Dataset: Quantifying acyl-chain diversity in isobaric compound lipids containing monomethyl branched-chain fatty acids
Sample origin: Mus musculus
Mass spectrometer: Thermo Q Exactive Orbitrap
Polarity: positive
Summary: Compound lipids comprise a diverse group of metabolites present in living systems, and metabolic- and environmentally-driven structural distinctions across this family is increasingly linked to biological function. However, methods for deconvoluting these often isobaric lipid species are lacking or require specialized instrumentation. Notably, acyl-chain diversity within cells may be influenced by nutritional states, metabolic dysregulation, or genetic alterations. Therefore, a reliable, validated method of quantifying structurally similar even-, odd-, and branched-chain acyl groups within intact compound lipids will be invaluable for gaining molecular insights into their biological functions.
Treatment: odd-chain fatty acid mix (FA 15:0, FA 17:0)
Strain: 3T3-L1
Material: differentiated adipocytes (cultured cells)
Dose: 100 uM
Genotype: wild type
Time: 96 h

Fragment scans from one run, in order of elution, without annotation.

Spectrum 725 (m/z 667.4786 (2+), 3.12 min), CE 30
productMz <- c(92.009, 101.059, 103.075, 133.086, 159.138, 177.111, 201.178, 246.801, 483.667)
i <- c(100.0, 31.2, 84.5, 65.8, 31.8, 50.6, 34.7, 32.5, 39.5)

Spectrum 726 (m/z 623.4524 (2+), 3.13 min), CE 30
productMz <- c(89.059, 92.011, 133.086, 143.643, 147.101, 303.297, 367.845, 426.548, 904.320, 1200.486)
i <- c(100.0, 95.6, 46.2, 46.0, 44.8, 41.9, 46.1, 44.1, 53.4, 43.4)

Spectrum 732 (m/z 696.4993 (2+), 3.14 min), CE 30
productMz <- c(121.761, 124.347, 133.086, 142.911, 157.501, 157.903, 623.033, 755.550, 845.914, 1385.533)
i <- c(47.8, 50.2, 100.0, 44.5, 48.2, 50.6, 53.0, 52.3, 60.9, 51.2)

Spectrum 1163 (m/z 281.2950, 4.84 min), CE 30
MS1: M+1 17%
productMz <- c(68.614, 69.527, 74.258, 90.404, 120.524, 176.508, 233.160, 281.295)
i <- c(1.9, 1.7, 1.8, 2.1, 1.9, 2.2, 2.2, 100.0)

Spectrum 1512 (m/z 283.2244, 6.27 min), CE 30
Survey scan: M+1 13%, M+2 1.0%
productMz <- c(70.899, 91.883, 100.119, 242.284, 283.224)
i <- c(6.6, 8.0, 6.9, 9.0, 100.0)

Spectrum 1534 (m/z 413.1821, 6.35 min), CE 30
productMz <- c(92.009, 102.936, 124.952, 171.006, 189.016, 213.814, 283.224, 301.141, 367.177, 403.793)
i <- c(3.4, 3.2, 8.5, 3.6, 4.5, 3.6, 12.7, 11.5, 100.0, 3.3)

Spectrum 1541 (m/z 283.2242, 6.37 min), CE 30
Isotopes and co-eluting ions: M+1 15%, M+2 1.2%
productMz <- c(69.083, 92.009, 120.104, 231.017, 242.284, 283.224)
i <- c(3.8, 7.6, 2.9, 3.0, 7.1, 100.0)

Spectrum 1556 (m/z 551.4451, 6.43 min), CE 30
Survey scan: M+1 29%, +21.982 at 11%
productMz <- c(92.007, 165.020, 360.417, 496.443, 551.444)
i <- c(6.3, 6.8, 6.7, 7.7, 100.0)

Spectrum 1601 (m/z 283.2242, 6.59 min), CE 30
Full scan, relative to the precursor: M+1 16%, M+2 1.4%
productMz <- c(89.070, 95.085, 242.282, 270.702, 283.224)
i <- c(3.4, 4.3, 4.1, 4.6, 100.0)

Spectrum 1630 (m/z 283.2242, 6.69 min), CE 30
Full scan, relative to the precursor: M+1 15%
productMz <- c(85.095, 98.942, 145.899, 202.191, 283.224)
i <- c(8.1, 7.1, 8.1, 7.3, 100.0)

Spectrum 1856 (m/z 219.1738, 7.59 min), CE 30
productMz <- c(203.142, 219.173)
i <- c(12.0, 100.0)

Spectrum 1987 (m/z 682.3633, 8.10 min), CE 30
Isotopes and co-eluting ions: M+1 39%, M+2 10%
productMz <- c(61.966, 213.012, 214.934, 317.374, 401.826, 478.142, 581.239)
i <- c(33.8, 53.3, 54.0, 45.7, 52.8, 47.6, 100.0)

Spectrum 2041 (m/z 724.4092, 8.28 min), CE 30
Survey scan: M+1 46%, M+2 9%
productMz <- c(88.075, 88.112, 144.992, 509.029, 696.275)
i <- c(2.9, 100.0, 2.7, 3.2, 4.1)

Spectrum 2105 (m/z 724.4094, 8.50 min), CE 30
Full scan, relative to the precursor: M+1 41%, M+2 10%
productMz <- c(53.454, 55.265, 61.739, 69.523, 88.112, 91.255, 107.016, 202.755)
i <- c(2.4, 2.5, 2.7, 2.9, 100.0, 3.1, 3.3, 3.4)

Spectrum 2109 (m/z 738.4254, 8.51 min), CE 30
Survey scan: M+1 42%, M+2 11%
productMz <- c(92.009, 102.128, 317.251, 517.873)
i <- c(4.1, 100.0, 3.4, 2.8)

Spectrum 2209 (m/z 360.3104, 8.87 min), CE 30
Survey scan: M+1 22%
productMz <- c(51.072, 55.035, 66.078, 272.101)
i <- c(83.0, 89.0, 100.0, 92.8)

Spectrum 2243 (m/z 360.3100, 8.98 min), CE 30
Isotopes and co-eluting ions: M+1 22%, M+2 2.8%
productMz <- c(92.011, 150.058, 266.985)
i <- c(100.0, 48.4, 55.0)

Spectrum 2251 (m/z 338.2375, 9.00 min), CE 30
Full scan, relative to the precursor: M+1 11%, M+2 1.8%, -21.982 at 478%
productMz <- c(60.789, 80.136, 84.344, 92.009, 114.637, 124.492, 156.548, 259.319, 338.237)
i <- c(4.2, 4.0, 3.7, 4.5, 4.2, 3.6, 5.2, 4.5, 100.0)

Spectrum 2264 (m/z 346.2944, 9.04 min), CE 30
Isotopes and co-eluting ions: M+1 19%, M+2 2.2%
productMz <- c(92.010, 154.160, 203.126, 211.994)
i <- c(79.3, 79.3, 100.0, 93.5)

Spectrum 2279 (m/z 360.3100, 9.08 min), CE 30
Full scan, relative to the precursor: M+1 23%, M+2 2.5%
productMz <- c(76.901, 91.042, 92.011, 282.689)
i <- c(70.3, 62.5, 100.0, 87.8)

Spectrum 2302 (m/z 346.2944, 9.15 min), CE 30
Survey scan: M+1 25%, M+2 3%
productMz <- c(71.044, 203.128, 225.837, 326.299)
i <- c(88.1, 100.0, 84.6, 99.4)

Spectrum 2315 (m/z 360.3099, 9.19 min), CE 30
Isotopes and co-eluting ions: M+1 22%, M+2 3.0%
productMz <- c(86.115, 92.010, 177.095, 354.709)
i <- c(91.8, 100.0, 80.8, 86.7)

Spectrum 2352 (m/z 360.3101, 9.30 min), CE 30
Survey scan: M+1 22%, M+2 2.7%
productMz <- c(110.842, 194.823, 319.133, 345.929)
i <- c(87.7, 100.0, 90.9, 80.6)

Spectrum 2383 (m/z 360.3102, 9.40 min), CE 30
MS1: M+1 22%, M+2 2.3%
productMz <- c(50.877, 53.564, 60.321, 74.792, 83.467, 92.011, 143.877, 196.747, 343.560)
i <- c(63.4, 56.3, 59.4, 70.6, 69.4, 100.0, 70.8, 78.6, 96.2)

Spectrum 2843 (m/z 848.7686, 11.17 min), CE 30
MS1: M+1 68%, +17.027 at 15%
productMz <- c(92.011, 111.129, 226.887, 394.694, 426.176, 434.469, 451.695, 483.274, 617.498)
i <- c(100.0, 28.5, 30.2, 29.5, 30.1, 33.4, 31.9, 31.8, 31.4)

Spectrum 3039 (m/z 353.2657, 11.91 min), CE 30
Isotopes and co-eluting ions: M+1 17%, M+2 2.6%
productMz <- c(56.072, 92.007, 101.140, 103.025, 152.968, 353.266)
i <- c(16.4, 21.7, 25.9, 18.9, 25.1, 100.0)

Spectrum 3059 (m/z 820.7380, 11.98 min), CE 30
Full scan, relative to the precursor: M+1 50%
productMz <- c(75.408, 77.374, 85.342, 133.297, 283.881, 328.413, 731.464, 737.013)
i <- c(68.7, 73.0, 66.2, 89.6, 91.7, 89.9, 100.0, 90.2)

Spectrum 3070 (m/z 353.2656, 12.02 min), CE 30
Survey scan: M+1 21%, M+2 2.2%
productMz <- c(80.948, 92.010, 115.091, 146.908, 353.267)
i <- c(23.7, 23.0, 21.4, 19.5, 100.0)

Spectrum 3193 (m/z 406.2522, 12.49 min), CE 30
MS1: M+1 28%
productMz <- c(92.009, 211.120, 391.222, 406.252)
i <- c(5.7, 3.5, 8.9, 100.0)

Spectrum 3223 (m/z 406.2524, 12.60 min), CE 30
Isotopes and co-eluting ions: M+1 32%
productMz <- c(119.085, 354.763, 364.123, 391.225, 406.252)
i <- c(2.7, 3.1, 3.0, 6.6, 100.0)

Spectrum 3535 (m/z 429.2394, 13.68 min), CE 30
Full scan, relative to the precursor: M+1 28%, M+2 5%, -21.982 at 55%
productMz <- c(92.006, 92.012, 374.104, 425.212)
i <- c(72.1, 100.0, 44.0, 45.6)

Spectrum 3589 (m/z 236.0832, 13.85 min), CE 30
productMz <- c(92.008, 102.006, 155.182, 215.051, 236.082)
i <- c(11.2, 4.1, 4.2, 5.2, 100.0)

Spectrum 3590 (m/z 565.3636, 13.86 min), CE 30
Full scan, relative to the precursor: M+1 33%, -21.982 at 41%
productMz <- c(68.089, 92.010, 189.106, 297.145, 565.365)
i <- c(4.2, 6.1, 5.4, 5.0, 100.0)

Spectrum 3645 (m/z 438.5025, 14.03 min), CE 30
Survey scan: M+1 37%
productMz <- c(51.990, 74.072, 142.159, 144.060, 147.836, 149.022, 150.026, 221.000, 354.410, 438.503)
i <- c(1.6, 1.6, 2.5, 1.8, 1.8, 4.4, 3.3, 1.9, 2.0, 100.0)

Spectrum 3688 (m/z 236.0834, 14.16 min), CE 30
productMz <- c(61.344, 65.313, 69.849, 70.510, 143.861, 185.772, 215.064, 236.082)
i <- c(4.2, 5.0, 4.9, 5.3, 5.5, 6.0, 5.9, 100.0)

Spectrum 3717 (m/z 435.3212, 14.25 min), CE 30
productMz <- c(143.977, 144.825, 184.863, 297.767)
i <- c(100.0, 71.0, 78.2, 84.9)

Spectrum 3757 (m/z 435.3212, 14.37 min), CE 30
productMz <- c(69.451, 74.409, 81.163, 86.073, 99.386, 102.599, 118.080, 122.275, 126.111, 291.658)
i <- c(85.7, 91.4, 80.9, 87.0, 95.6, 78.9, 86.3, 82.8, 87.7, 100.0)

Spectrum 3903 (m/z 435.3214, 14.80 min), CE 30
productMz <- c(50.222, 68.565, 68.845, 85.854, 114.569, 163.514, 300.466, 316.190, 322.040, 354.861)
i <- c(56.8, 70.6, 69.9, 100.0, 68.2, 88.2, 78.6, 93.3, 83.7, 78.0)

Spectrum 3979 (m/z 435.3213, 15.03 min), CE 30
productMz <- c(77.320, 90.261, 96.896, 111.189, 124.183, 132.358, 151.729, 179.038, 200.515, 290.169)
i <- c(77.1, 78.8, 75.5, 87.2, 87.3, 82.0, 89.4, 95.6, 95.4, 100.0)

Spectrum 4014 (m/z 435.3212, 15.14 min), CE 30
productMz <- c(51.640, 59.214, 64.173, 241.049, 322.884)
i <- c(54.0, 59.8, 63.0, 100.0, 78.0)

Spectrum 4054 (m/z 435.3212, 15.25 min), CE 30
productMz <- c(53.042, 84.010, 93.012, 319.842)
i <- c(60.0, 69.5, 83.2, 100.0)

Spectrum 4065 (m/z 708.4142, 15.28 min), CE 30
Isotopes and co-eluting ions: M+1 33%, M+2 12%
productMz <- c(54.915, 88.112, 92.009, 129.990, 137.001, 292.315, 335.126, 429.653)
i <- c(4.2, 100.0, 6.3, 5.0, 5.0, 5.6, 5.4, 7.7)

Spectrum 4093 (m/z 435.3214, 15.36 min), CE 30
productMz <- c(53.789, 66.078, 66.141, 69.738, 71.310, 80.212, 92.009, 129.577, 174.143, 190.433)
i <- c(57.5, 55.2, 55.7, 55.1, 53.8, 66.9, 100.0, 62.4, 58.2, 63.8)

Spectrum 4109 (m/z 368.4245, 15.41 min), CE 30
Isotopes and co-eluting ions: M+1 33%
productMz <- c(60.081, 92.010, 144.017, 306.914, 336.346, 368.423)
i <- c(2.1, 2.9, 2.3, 2.5, 2.6, 100.0)

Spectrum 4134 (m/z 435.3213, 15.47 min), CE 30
productMz <- c(72.751, 78.418, 79.929, 88.196, 97.911, 106.727, 140.704, 294.625)
i <- c(76.8, 78.1, 85.6, 83.3, 87.2, 89.3, 100.0, 95.7)

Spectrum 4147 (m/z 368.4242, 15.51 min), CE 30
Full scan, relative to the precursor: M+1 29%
productMz <- c(50.959, 182.176, 184.831, 199.965, 240.059, 250.955, 336.771, 368.425)
i <- c(2.4, 2.9, 3.0, 4.6, 2.9, 3.2, 3.3, 100.0)

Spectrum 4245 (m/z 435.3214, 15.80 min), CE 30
productMz <- c(71.568, 81.034, 88.691, 92.011, 179.600, 179.650, 226.701)
i <- c(70.7, 72.5, 65.9, 100.0, 78.1, 84.2, 92.5)

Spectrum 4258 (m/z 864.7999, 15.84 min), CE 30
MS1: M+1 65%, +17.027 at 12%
productMz <- c(92.010, 138.036, 351.017, 455.770)
i <- c(100.0, 33.7, 32.6, 27.8)

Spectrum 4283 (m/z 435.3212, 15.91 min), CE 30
productMz <- c(59.267, 92.395, 103.995, 133.530, 137.090, 197.673, 230.017, 272.398)
i <- c(70.1, 73.9, 73.7, 70.5, 80.1, 100.0, 88.7, 91.8)

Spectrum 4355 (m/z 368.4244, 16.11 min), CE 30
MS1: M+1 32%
productMz <- c(60.022, 85.050, 138.003, 157.197, 199.966, 232.954, 252.213, 368.422)
i <- c(3.0, 3.1, 3.2, 3.2, 8.2, 3.4, 3.5, 100.0)

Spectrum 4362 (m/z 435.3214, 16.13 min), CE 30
productMz <- c(67.999, 234.187, 360.237, 383.201)
i <- c(82.5, 89.0, 100.0, 91.6)

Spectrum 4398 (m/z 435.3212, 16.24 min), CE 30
productMz <- c(67.542, 73.614, 75.046, 75.696, 89.060, 113.324, 166.448, 176.452, 210.507, 295.804)
i <- c(87.3, 70.8, 79.0, 87.9, 81.2, 79.4, 89.0, 86.9, 100.0, 81.1)

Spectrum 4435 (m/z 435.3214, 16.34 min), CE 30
productMz <- c(92.009, 185.222, 294.075, 429.272)
i <- c(100.0, 27.0, 24.7, 29.2)

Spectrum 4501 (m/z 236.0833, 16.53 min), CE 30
productMz <- c(52.856, 106.229, 110.822, 111.898, 113.486, 136.549, 172.543, 174.129, 216.510, 236.082)
i <- c(6.3, 7.7, 7.7, 9.4, 10.2, 8.5, 9.9, 10.5, 8.4, 100.0)

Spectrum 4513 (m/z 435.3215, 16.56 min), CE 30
productMz <- c(383.849, 389.240, 394.895, 395.201)
i <- c(85.7, 100.0, 90.3, 93.1)

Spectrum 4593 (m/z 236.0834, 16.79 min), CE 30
productMz <- c(73.978, 83.091, 225.020, 233.195, 236.083)
i <- c(6.2, 7.0, 6.8, 7.5, 100.0)

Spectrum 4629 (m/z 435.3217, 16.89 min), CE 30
productMz <- c(80.940, 115.094, 174.107, 268.304)
i <- c(84.9, 86.5, 88.2, 100.0)

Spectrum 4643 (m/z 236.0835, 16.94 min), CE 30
productMz <- c(77.376, 88.694, 236.083)
i <- c(5.1, 5.3, 100.0)

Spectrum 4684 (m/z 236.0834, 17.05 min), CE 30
productMz <- c(58.849, 65.645, 67.415, 70.476, 92.009, 118.136, 191.402, 214.429, 236.083)
i <- c(5.0, 4.6, 4.7, 4.7, 6.5, 7.1, 6.1, 6.2, 100.0)

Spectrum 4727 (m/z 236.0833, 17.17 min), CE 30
productMz <- c(92.010, 95.897, 109.143, 236.083)
i <- c(8.1, 6.8, 6.3, 100.0)

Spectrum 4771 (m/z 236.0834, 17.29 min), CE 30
productMz <- c(74.516, 75.632, 75.758, 89.476, 92.010, 117.623, 117.756, 178.694, 234.241, 236.083)
i <- c(7.2, 7.2, 7.0, 6.7, 13.8, 6.9, 6.4, 8.0, 9.8, 100.0)

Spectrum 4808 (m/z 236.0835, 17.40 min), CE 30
productMz <- c(54.349, 57.329, 66.780, 81.589, 84.459, 87.245, 92.008, 100.765, 125.257, 236.083)
i <- c(5.8, 5.6, 6.6, 6.0, 6.1, 6.4, 7.4, 7.2, 6.5, 100.0)

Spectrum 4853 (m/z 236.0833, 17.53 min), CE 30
productMz <- c(54.294, 56.196, 60.219, 133.751, 183.764, 236.083)
i <- c(5.0, 5.8, 6.2, 6.2, 6.4, 100.0)

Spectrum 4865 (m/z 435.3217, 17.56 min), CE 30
productMz <- c(92.010, 100.687, 128.640, 181.957, 234.458, 391.617, 402.149)
i <- c(78.8, 68.2, 74.9, 82.8, 73.0, 82.5, 100.0)

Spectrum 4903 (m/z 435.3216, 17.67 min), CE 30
productMz <- c(90.558, 92.008, 115.678, 131.658, 140.708, 145.525, 149.023, 214.697, 281.656, 410.985)
i <- c(28.1, 100.0, 30.3, 29.9, 33.9, 30.2, 32.3, 28.2, 35.0, 32.7)

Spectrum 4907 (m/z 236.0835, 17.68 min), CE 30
productMz <- c(50.499, 63.889, 69.659, 70.656, 74.356, 78.187, 92.009, 104.633, 133.528, 236.083)
i <- c(4.7, 6.1, 5.6, 5.4, 6.3, 6.2, 11.8, 6.8, 7.8, 100.0)

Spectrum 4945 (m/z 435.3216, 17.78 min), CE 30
productMz <- c(69.896, 79.977, 92.007, 204.965, 234.048, 263.901, 300.798)
i <- c(76.3, 100.0, 93.0, 88.6, 98.1, 99.1, 90.9)

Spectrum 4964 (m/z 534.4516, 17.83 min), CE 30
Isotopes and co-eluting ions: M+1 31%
productMz <- c(54.122, 74.096, 77.406, 78.003, 84.785, 88.112, 88.787, 120.801)
i <- c(3.5, 5.0, 3.9, 4.7, 3.6, 100.0, 4.0, 4.3)

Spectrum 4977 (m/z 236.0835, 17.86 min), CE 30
productMz <- c(92.009, 132.878, 143.832, 157.879, 236.082)
i <- c(6.7, 5.8, 6.0, 5.7, 100.0)

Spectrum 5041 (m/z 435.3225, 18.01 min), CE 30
productMz <- c(57.070, 89.059, 92.007, 176.130, 219.175, 271.867, 274.850, 288.149, 361.743, 435.323)
i <- c(30.2, 18.9, 35.8, 22.7, 29.1, 20.5, 18.7, 19.4, 22.7, 100.0)

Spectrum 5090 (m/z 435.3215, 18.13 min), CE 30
productMz <- c(59.072, 140.098, 195.149, 366.920)
i <- c(69.0, 93.0, 91.0, 100.0)

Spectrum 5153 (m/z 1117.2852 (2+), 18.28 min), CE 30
productMz <- c(547.471, 569.453, 569.537, 570.455, 693.444, 694.440, 752.517, 753.522, 1539.829, 1783.533)
i <- c(33.8, 100.0, 8.4, 36.5, 66.7, 24.2, 91.5, 40.7, 8.4, 9.0)

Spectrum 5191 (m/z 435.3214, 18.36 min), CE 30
productMz <- c(53.131, 61.510, 68.066, 79.333, 88.839, 98.984, 100.478, 120.693, 121.264)
i <- c(58.2, 61.6, 77.0, 73.8, 75.0, 86.8, 100.0, 87.8, 74.9)

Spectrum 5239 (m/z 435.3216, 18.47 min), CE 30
productMz <- c(57.070, 83.971, 91.924, 92.011)
i <- c(74.9, 92.0, 93.6, 100.0)

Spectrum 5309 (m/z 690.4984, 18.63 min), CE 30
productMz <- c(86.096, 124.999, 184.073, 185.077, 549.479)
i <- c(8.1, 3.5, 100.0, 15.9, 2.9)

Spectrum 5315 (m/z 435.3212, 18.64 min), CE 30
productMz <- c(73.045, 129.935, 249.067, 296.200)
i <- c(89.3, 96.7, 94.7, 100.0)

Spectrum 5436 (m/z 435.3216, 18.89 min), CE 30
productMz <- c(67.875, 71.291, 152.390, 183.467, 237.208, 238.467, 238.643, 259.051, 268.329, 423.590)
i <- c(76.9, 83.0, 80.7, 80.8, 96.4, 86.1, 100.0, 95.1, 85.7, 98.0)

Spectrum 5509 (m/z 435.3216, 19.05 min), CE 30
productMz <- c(92.007, 110.863, 113.031, 355.752)
i <- c(100.0, 71.6, 67.9, 77.2)

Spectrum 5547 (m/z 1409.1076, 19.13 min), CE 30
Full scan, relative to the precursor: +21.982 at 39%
productMz <- c(125.000, 184.073, 185.076)
i <- c(5.3, 100.0, 6.2)

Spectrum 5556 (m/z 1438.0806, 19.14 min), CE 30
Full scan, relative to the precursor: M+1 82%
productMz <- c(125.000, 184.073, 185.077, 732.538)
i <- c(4.8, 100.0, 3.4, 2.4)

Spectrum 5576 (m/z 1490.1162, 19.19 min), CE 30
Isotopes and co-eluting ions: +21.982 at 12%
productMz <- c(125.000, 184.073, 185.077)
i <- c(5.3, 100.0, 6.3)

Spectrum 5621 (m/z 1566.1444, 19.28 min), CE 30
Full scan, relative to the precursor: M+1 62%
productMz <- c(124.999, 184.073, 185.076, 220.166, 221.204, 261.126, 377.830, 397.305, 418.911, 663.520)
i <- c(4.7, 100.0, 7.2, 2.6, 2.4, 2.6, 3.1, 3.4, 3.1, 3.4)

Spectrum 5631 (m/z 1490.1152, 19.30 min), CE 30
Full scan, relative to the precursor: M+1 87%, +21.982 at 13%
productMz <- c(125.000, 184.073, 732.555, 758.570)
i <- c(4.3, 100.0, 2.6, 2.3)

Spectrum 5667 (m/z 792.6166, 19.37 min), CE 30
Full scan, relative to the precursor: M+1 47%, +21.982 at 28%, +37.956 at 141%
productMz <- c(61.064, 86.096, 92.008, 92.013, 95.085, 125.000, 146.982, 184.073, 651.520)
i <- c(2.0, 7.4, 7.3, 2.9, 2.4, 3.9, 3.1, 100.0, 3.7)

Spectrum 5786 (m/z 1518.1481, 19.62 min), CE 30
productMz <- c(125.000, 184.073, 772.574)
i <- c(6.2, 100.0, 2.4)

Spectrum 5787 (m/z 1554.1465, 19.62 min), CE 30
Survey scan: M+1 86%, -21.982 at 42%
productMz <- c(124.999, 184.073, 304.430, 468.998, 497.068, 716.244, 808.583, 901.874, 902.032)
i <- c(4.6, 100.0, 2.2, 2.5, 2.5, 2.6, 4.4, 2.8, 3.0)

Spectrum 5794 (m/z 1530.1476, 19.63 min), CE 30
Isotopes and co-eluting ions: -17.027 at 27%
productMz <- c(125.000, 184.073, 185.076, 198.087, 269.263, 335.745, 341.668, 398.137, 505.502, 903.226)
i <- c(5.2, 100.0, 5.1, 2.5, 2.7, 2.4, 2.5, 2.6, 2.4, 2.8)

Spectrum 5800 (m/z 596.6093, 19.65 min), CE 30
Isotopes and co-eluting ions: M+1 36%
productMz <- c(53.677, 60.626, 65.348, 88.112, 92.010, 108.228, 138.190, 385.624)
i <- c(2.6, 2.9, 2.8, 100.0, 7.9, 3.6, 2.9, 3.5)

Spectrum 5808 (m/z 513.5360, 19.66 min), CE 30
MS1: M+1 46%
productMz <- c(82.065, 92.009, 259.312, 271.312, 271.339, 277.761, 289.324, 315.187, 447.363)
i <- c(2.8, 3.7, 11.2, 100.0, 2.5, 3.0, 11.7, 2.7, 2.7)

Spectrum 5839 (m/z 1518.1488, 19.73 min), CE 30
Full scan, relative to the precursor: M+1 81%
productMz <- c(125.000, 146.982, 184.073)
i <- c(4.6, 2.3, 100.0)

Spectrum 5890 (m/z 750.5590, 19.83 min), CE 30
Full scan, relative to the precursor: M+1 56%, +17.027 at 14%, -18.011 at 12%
productMz <- c(88.112)
i <- c(100.0)

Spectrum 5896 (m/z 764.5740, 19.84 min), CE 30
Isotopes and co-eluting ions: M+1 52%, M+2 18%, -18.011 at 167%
productMz <- c(60.081, 102.128)
i <- c(4.2, 100.0)

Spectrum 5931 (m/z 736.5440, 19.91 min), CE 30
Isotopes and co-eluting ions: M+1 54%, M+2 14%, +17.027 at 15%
productMz <- c(74.096, 92.011, 95.085, 184.073, 359.254, 378.276, 495.264)
i <- c(100.0, 2.2, 2.2, 2.3, 3.8, 2.7, 4.5)

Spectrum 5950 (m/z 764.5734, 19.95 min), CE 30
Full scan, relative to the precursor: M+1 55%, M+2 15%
productMz <- c(60.081, 102.128)
i <- c(3.3, 100.0)

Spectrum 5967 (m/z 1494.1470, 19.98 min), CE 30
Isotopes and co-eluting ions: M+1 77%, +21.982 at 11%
productMz <- c(124.999, 184.073, 760.577)
i <- c(5.1, 100.0, 2.8)

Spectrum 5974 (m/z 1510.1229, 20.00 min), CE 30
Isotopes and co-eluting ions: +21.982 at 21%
productMz <- c(125.000, 146.982, 184.073, 691.232, 760.579)
i <- c(7.2, 2.1, 100.0, 2.1, 2.9)

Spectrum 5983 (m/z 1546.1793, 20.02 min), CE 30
productMz <- c(124.999, 184.073, 185.077)
i <- c(4.6, 100.0, 5.8)

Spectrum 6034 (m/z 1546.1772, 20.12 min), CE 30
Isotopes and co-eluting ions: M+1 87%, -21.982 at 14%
productMz <- c(124.999, 184.073, 198.089, 760.582, 786.597)
i <- c(4.8, 100.0, 2.0, 2.7, 2.6)

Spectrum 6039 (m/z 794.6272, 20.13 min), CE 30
productMz <- c(86.096, 95.085, 124.999, 184.073, 653.542)
i <- c(8.6, 2.1, 2.5, 100.0, 6.1)

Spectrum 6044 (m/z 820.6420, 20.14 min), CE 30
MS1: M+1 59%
productMz <- c(86.096, 92.008, 124.999, 184.073, 547.469, 549.489)
i <- c(6.0, 3.0, 2.6, 100.0, 2.6, 3.7)

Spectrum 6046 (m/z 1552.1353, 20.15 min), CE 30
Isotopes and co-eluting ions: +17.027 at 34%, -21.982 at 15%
productMz <- c(124.999, 184.073, 185.077, 261.764, 272.438, 325.507, 343.577, 760.573, 1432.110, 1504.669)
i <- c(4.9, 100.0, 4.8, 2.5, 2.6, 2.7, 3.5, 4.2, 4.2, 5.2)

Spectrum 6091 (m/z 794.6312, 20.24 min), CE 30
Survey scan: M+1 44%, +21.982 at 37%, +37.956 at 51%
productMz <- c(86.096, 125.000, 184.073)
i <- c(8.1, 2.3, 100.0)

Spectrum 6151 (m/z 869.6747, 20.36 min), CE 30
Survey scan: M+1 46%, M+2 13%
productMz <- c(92.011, 102.128, 139.820, 145.869, 174.103, 223.227, 341.305, 482.921, 627.535, 790.731)
i <- c(8.7, 100.0, 6.5, 6.3, 6.5, 6.6, 9.5, 8.0, 20.7, 7.1)

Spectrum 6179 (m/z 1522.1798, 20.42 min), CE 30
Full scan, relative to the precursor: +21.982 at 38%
productMz <- c(125.000, 184.073, 185.076, 198.088, 418.669, 1003.801)
i <- c(4.1, 100.0, 7.2, 2.6, 2.0, 2.7)

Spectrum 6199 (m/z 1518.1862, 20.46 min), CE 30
productMz <- c(125.000, 184.072, 185.077, 769.489, 871.431, 1341.327)
i <- c(6.8, 100.0, 5.6, 2.2, 2.0, 2.0)

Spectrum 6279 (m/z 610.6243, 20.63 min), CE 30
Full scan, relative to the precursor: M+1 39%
productMz <- c(74.096, 92.010, 281.294, 282.277, 299.306, 310.312, 537.533)
i <- c(100.0, 3.0, 14.3, 52.4, 18.0, 3.2, 6.4)

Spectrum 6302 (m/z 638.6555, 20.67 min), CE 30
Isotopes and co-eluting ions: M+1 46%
productMz <- c(60.081, 102.128, 282.278)
i <- c(4.0, 100.0, 2.1)

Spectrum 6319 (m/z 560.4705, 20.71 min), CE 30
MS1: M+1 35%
productMz <- c(52.966, 77.035, 355.097)
i <- c(62.1, 74.8, 100.0)

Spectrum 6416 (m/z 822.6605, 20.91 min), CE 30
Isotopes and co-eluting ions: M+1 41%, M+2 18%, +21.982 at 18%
productMz <- c(86.096, 184.073)
i <- c(9.7, 100.0)

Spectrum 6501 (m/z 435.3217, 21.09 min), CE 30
productMz <- c(66.715, 67.172, 77.462, 79.223, 88.788, 103.287, 171.158, 220.430, 244.965, 320.404)
i <- c(75.6, 83.4, 86.2, 82.6, 83.7, 89.2, 100.0, 90.3, 87.7, 99.6)

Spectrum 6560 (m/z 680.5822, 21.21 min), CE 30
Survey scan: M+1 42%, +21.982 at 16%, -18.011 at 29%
productMz <- c(74.096, 88.112, 90.991, 216.972, 243.298, 300.017, 364.833, 497.488, 617.201)
i <- c(81.7, 100.0, 43.0, 47.4, 48.4, 48.8, 57.1, 59.4, 56.0)

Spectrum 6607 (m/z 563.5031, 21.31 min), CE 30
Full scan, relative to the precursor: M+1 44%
productMz <- c(57.070, 69.070, 71.085, 81.070, 92.006, 92.012, 95.085, 97.101, 109.101, 563.496)
i <- c(58.3, 52.8, 54.3, 70.1, 50.2, 50.5, 65.1, 48.6, 46.2, 100.0)

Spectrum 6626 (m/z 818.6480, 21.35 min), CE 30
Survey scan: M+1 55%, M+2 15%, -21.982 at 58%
productMz <- c(92.006, 92.012, 268.715, 293.073, 329.940, 383.006, 455.452, 634.382, 777.841, 818.648)
i <- c(21.6, 20.1, 12.6, 11.7, 10.8, 11.3, 11.1, 11.7, 12.6, 100.0)

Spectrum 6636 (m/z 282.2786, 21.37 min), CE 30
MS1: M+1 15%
productMz <- c(59.898, 92.007, 92.013, 282.276)
i <- c(8.5, 17.3, 22.0, 100.0)

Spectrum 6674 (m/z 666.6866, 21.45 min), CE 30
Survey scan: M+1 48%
productMz <- c(60.081, 102.128)
i <- c(3.5, 100.0)

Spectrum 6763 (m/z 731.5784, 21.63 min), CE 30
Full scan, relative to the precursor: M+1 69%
productMz <- c(57.070, 71.085, 81.069, 92.011, 95.086, 195.099, 224.843, 466.688, 475.336, 731.572)
i <- c(18.4, 16.3, 16.9, 17.0, 19.9, 21.7, 16.9, 21.5, 23.1, 100.0)

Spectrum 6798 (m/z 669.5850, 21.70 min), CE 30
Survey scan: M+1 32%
productMz <- c(183.005, 208.160, 448.098, 542.060)
i <- c(98.8, 82.3, 95.8, 100.0)

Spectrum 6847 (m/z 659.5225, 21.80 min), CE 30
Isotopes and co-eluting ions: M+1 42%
productMz <- c(85.892, 92.010, 102.932, 120.942, 215.031, 659.516)
i <- c(21.5, 22.5, 20.0, 18.9, 21.5, 100.0)
